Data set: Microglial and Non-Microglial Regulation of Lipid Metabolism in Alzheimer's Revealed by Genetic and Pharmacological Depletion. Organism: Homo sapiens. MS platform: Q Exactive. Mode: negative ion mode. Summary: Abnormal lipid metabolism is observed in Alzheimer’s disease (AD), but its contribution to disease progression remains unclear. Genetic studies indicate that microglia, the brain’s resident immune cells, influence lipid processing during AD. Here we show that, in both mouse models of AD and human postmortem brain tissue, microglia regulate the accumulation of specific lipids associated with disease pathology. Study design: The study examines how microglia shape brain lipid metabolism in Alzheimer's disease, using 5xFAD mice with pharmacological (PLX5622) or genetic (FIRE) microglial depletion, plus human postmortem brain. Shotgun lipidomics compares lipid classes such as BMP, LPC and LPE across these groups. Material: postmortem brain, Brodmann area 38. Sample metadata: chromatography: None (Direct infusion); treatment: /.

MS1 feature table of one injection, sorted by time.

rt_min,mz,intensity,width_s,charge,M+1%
0.05,834.780,7.6e4,4,-,-
0.05,678.618,6.7e4,3,-,-
0.06,721.456,6.2e4,6,-,-
0.06,680.568,4.5e4,8,-,-
0.09,751.521,4.4e4,4,-,-
0.09,800.516,4.2e4,10,-,-
0.10,845.558,6.4e4,5,-,-
0.10,604.510,5.3e4,4,-,-
0.10,793.527,5.3e4,4,-,-
0.10,807.566,4.6e4,5,-,-
0.10,719.483,4.4e4,6,-,-
0.10,777.520,4.4e4,5,-,-
0.10,656.569,3.8e4,4,-,-
0.10,696.600,3.7e4,3,-,-
0.10,779.536,2.4e4,6,-,-
0.10,781.511,5.7e4,9,-,-
0.10,874.600,4.7e4,3,-,-
0.12,886.600,1.1e5,8,-,-
0.12,932.468,5.2e4,9,-,-
0.12,723.490,3.8e4,5,-,-
0.12,589.492,3.4e4,4,-,-
0.13,767.513,4.7e4,12,-,-
0.13,643.549,3.9e4,8,-,-
0.13,915.634,3.5e4,6,-,-
0.14,930.625,4.7e4,5,-,-
0.14,844.635,3.7e4,5,-,-
0.14,944.797,3.3e4,9,-,-
0.15,782.528,5.9e4,11,-,-
0.15,678.390,4.7e4,9,-,-
0.17,902.539,7.6e4,10,-,-
0.17,631.538,7.5e4,5,-,-
0.17,557.315,5.6e4,5,-,-
0.17,767.479,4.9e4,7,-,-
0.17,824.568,4.6e4,5,-,-
0.17,604.510,4.1e4,4,-,-
0.18,678.459,1.3e5,16,-,-
0.18,752.507,1.2e5,3,-,-
0.18,766.509,1.1e5,12,-,-
0.18,759.973,1.1e5,6,-,-
0.18,865.570,1.1e5,3,-,-
0.18,886.599,1.1e5,5,-,-
0.18,975.774,1.0e5,26,-,-
0.18,762.514,9.3e4,11,-,-
0.18,869.546,9.1e4,2,-,-
0.18,567.350,7.8e4,6,-,-
0.18,718.479,6.1e4,3,-,-
0.18,876.616,5.8e4,6,-,-
0.18,779.536,5.5e4,5,-,-
0.18,588.370,5.1e4,9,-,-
0.18,899.503,4.7e4,6,-,-
0.18,658.376,4.7e4,3,-,-
0.18,599.523,4.7e4,4,-,-
0.18,833.878,4.4e4,8,-,-
0.18,634.330,3.9e4,3,-,-
0.18,793.385,3.6e4,3,-,-
0.19,658.439,7.9e4,3,-,-
0.19,697.958,5.2e4,7,-,-
0.19,575.249,4.0e4,3,-,-
0.20,820.541,8.9e4,10,-,-
0.20,752.547,5.9e4,12,-,-
0.21,724.426,4.0e4,7,-,-
0.23,851.556,9.9e4,4,-,-
0.23,701.989,6.7e4,11,-,-
0.23,797.542,1.2e5,10,-,-
0.23,908.632,1.1e5,4,-,-
0.23,804.548,1.0e5,3,-,-
0.23,835.565,1.0e5,15,-,-
0.23,771.528,9.6e4,4,-,-
0.23,759.494,9.5e4,5,-,-
0.23,577.250,9.4e4,13,-,-
0.23,744.511,9.4e4,9,-,-
0.23,673.475,8.9e4,8,-,-
0.23,573.479,8.4e4,8,-,-
0.23,729.010,8.3e4,10,-,-
0.23,579.350,8.2e4,9,2,109
0.23,773.988,8.2e4,8,-,-
0.23,996.554,8.2e4,8,-,-
0.23,741.009,8.1e4,4,-,-
0.23,727.541,7.9e4,6,-,-
0.23,623.249,7.9e4,6,-,-
0.23,730.981,7.2e4,6,-,-
0.23,868.596,6.6e4,7,-,-
0.23,745.551,6.5e4,4,-,-
0.23,835.168,6.5e4,3,-,-
0.23,556.299,6.4e4,3,-,-
0.23,915.635,6.4e4,3,-,-
0.23,865.605,6.1e4,5,-,-
0.23,991.519,6.0e4,4,-,-
0.23,612.502,5.9e4,7,-,-
0.23,736.387,5.8e4,3,-,-
0.23,643.549,5.6e4,10,-,-
0.23,792.509,5.6e4,16,-,-
0.23,629.867,5.4e4,6,-,-
0.23,627.554,5.2e4,3,-,-
0.23,844.635,5.2e4,5,-,-
0.23,605.281,5.0e4,15,-,-
0.23,664.342,4.9e4,9,-,-
0.23,700.411,4.5e4,5,-,-
0.26,885.496,1.2e5,7,-,-
0.26,795.529,1.1e5,16,-,-
